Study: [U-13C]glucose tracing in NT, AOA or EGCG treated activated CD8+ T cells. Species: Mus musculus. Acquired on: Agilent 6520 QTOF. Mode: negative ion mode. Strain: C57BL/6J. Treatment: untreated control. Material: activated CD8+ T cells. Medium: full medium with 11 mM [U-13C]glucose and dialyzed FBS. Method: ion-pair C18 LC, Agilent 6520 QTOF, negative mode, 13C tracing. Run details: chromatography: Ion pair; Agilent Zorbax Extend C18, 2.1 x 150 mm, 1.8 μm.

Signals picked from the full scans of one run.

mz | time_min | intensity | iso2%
697.022 | 1.82 | 2.7e3 | -
701.026 | 1.82 | 2.6e3 | -
683.021 | 1.82 | 2.6e3 | -
649.020 | 1.82 | 2.6e3 | -
693.021 | 1.82 | 2.6e3 | -
755.025 | 1.82 | 2.5e3 | -
667.024 | 1.82 | 2.5e3 | -
737.026 | 1.82 | 2.5e3 | -
171.063 | 1.82 | 2.4e3 | -
725.021 | 1.82 | 2.3e3 | -
717.026 | 1.82 | 2.2e3 | -
208.046 | 1.82 | 2.2e3 | -
729.024 | 1.82 | 2.2e3 | -
205.006 | 1.82 | 1.9e3 | -
142.994 | 1.82 | 1.6e3 | -
805.025 | 1.82 | 1.4e3 | -
582.015 | 1.82 | 1.4e3 | -
459.293 | 1.82 | 3.6e3 | -
454.112 | 1.82 | 3.4e3 | -
709.027 | 1.82 | 3.3e3 | -
424.291 | 1.82 | 3.3e3 | -
669.028 | 1.82 | 3.3e3 | -
71.013 | 1.82 | 3.2e3 | -
571.020 | 1.82 | 3.0e3 | -
723.024 | 1.82 | 3.0e3 | -
685.027 | 1.82 | 2.9e3 | -
73.028 | 1.82 | 2.8e3 | -
713.021 | 1.82 | 2.8e3 | -
699.023 | 1.82 | 2.8e3 | -
719.025 | 1.82 | 2.8e3 | -
273.003 | 1.82 | 2.7e3 | -
407.260 | 1.82 | 2.6e3 | -
665.025 | 1.82 | 2.5e3 | -
453.289 | 1.82 | 2.5e3 | -
759.025 | 1.82 | 2.5e3 | -
721.023 | 1.82 | 2.5e3 | -
715.029 | 1.82 | 2.5e3 | -
393.247 | 1.82 | 2.4e3 | -
773.029 | 1.82 | 2.3e3 | -
735.022 | 1.82 | 2.2e3 | -
477.339 | 1.82 | 2.2e3 | -
753.027 | 1.82 | 2.2e3 | -
769.028 | 1.82 | 2.2e3 | -
729.016 | 1.82 | 2.2e3 | -
747.025 | 1.82 | 2.2e3 | -
733.026 | 1.82 | 2.1e3 | -
711.021 | 1.82 | 2.1e3 | -
731.020 | 1.82 | 2.0e3 | -
757.023 | 1.82 | 2.0e3 | -
449.306 | 1.82 | 2.0e3 | -
777.022 | 1.82 | 2.0e3 | -
801.026 | 1.82 | 1.9e3 | -
795.023 | 1.82 | 1.9e3 | -
763.020 | 1.82 | 1.9e3 | -
791.023 | 1.82 | 1.9e3 | -
749.022 | 1.82 | 1.9e3 | -
743.025 | 1.82 | 1.8e3 | -
771.019 | 1.82 | 1.8e3 | -
781.028 | 1.82 | 1.8e3 | -
809.027 | 1.82 | 1.7e3 | -
767.027 | 1.82 | 1.7e3 | -
785.026 | 1.82 | 1.7e3 | -
765.031 | 1.82 | 1.6e3 | -
761.026 | 1.82 | 1.6e3 | -
787.028 | 1.82 | 1.6e3 | -
813.026 | 1.82 | 1.6e3 | -
775.024 | 1.82 | 1.6e3 | -
815.029 | 1.82 | 1.6e3 | -
793.021 | 1.82 | 1.5e3 | -
819.023 | 1.82 | 1.5e3 | -
823.025 | 1.82 | 1.5e3 | -
789.022 | 1.82 | 1.5e3 | -
821.018 | 1.82 | 1.5e3 | -
833.018 | 1.82 | 1.3e3 | -
417.215 | 1.83 | 3.5e3 | -
467.310 | 1.83 | 2.9e3 | -
143.035 | 1.83 | 2.7e3 | -
120.028 | 1.83 | 1.9e3 | -
209.088 | 1.83 | 1.9e3 | -
513.311 | 1.83 | 1.7e3 | -
499.295 | 1.83 | 1.5e3 | -
827.026 | 1.83 | 1.4e3 | -
202.998 | 1.83 | 4.3e3 | -
134.963 | 1.83 | 4.0e3 | -
485.282 | 1.83 | 3.2e3 | -
363.221 | 1.83 | 3.0e3 | -
132.056 | 1.83 | 2.4e3 | -
220.993 | 1.83 | 2.1e3 | -
305.213 | 1.83 | 2.3e3 | -
90.018 | 1.83 | 1.4e3 | -
175.061 | 1.84 | 3.3e3 | -
85.029 | 1.84 | 3.0e3 | -
153.001 | 1.84 | 2.6e3 | -
59.014 | 1.84 | 1.9e3 | -
308.161 | 1.84 | 1.8e3 | -
285.126 | 1.85 | 3.0e3 | -
103.003 | 1.85 | 2.9e3 | -
360.999 | 1.87 | 1.2e3 | -
296.985 | 1.88 | 2.9e3 | -
216.983 | 1.89 | 3.4e3 | -
